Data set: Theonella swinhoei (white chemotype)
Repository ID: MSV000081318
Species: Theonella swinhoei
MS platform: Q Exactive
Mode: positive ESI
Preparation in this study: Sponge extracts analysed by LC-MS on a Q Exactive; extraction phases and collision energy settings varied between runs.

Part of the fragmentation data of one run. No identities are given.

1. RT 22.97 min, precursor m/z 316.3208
dominant (>50%): [316.321]
major (15-50%): [106.087 88.076]
minor (4-15%): [57.071 71.086 85.102 95.086 70.066 298.310 81.070 69.071 83.086]
trace (<4%): [109.101 97.102 227.201 121.101 89.060 257.246]

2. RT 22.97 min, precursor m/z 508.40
dominant (>50%): [227.200]
major (15-50%): [113.060]
minor (4-15%): [492.389 228.204 133.086 316.284 360.311 173.059]
trace (<4%): [404.337 272.258 109.102 228.231 448.363 210.222 119.086 254.248 175.075 107.086]

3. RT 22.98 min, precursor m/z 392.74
dominant (>50%): [149.023]
minor (4-15%): [227.200 150.027 167.034]

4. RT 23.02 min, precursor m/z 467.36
dominant (>50%): [227.200]
major (15-50%): [133.086 171.138 228.204 113.060]
minor (4-15%): [448.363 105.034 173.060 228.232 210.222 177.112 272.258 103.076 360.311 316.285]
trace (<4%): [199.169 449.365 404.337]

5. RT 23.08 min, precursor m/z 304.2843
dominant (>50%): [113.060 157.086 304.284 122.081 111.044 256.263 57.071]
major (15-50%): [71.086 74.061 111.117 129.091 69.071 58.066 129.055 56.050 85.102 101.060]
minor (4-15%): [227.200]

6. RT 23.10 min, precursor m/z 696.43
dominant (>50%): [173.060 169.026 227.200 304.284]
major (15-50%): [175.075 169.101 177.112 311.294 149.023 167.070 285.112 241.143 213.052 197.117 239.127 179.107 195.080 197.096]

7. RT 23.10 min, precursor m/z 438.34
dominant (>50%): [227.200]
major (15-50%): [133.086 228.204]
minor (4-15%): [177.112 199.169 113.060 275.107 171.138 125.000 149.023 105.034]
trace (<4%): [117.091 141.164 283.175 239.147 185.190 173.059]

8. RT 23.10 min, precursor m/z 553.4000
dominant (>50%): [536.415 227.200 360.310]
major (15-50%): [448.363 537.419 382.243 404.336 316.284 492.389 430.352]
minor (4-15%): [228.204 133.086 342.300 361.314 254.247 449.366 173.059 272.258]

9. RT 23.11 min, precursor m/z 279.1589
dominant (>50%): [149.023 179.000]
major (15-50%): [160.989 118.943 136.953 57.071]
minor (4-15%): [176.984 150.027 158.974 90.948 180.002 230.868]
trace (<4%): [130.979 177.004 148.990 72.938 235.169 95.086]

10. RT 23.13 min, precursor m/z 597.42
dominant (>50%): [580.442]
major (15-50%): [316.284 581.445 227.200 404.337 426.269 360.310 536.416 448.363]
minor (4-15%): [254.248 272.258 386.326 492.389 430.352 298.274 537.419 317.287 228.204]

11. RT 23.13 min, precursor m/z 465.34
dominant (>50%): [227.200]
major (15-50%): [228.204]
minor (4-15%): [171.138 133.086 448.362 113.060 228.232]
trace (<4%): [361.026 105.034 210.221 360.029 109.102 177.112]

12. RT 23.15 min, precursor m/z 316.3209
dominant (>50%): [316.321]
major (15-50%): [106.087 88.076]
minor (4-15%): [57.071 71.086 298.310 85.102 70.066]
trace (<4%): [95.086 81.070 69.071 83.086 109.101 97.102 227.200 107.091 67.055 314.305]
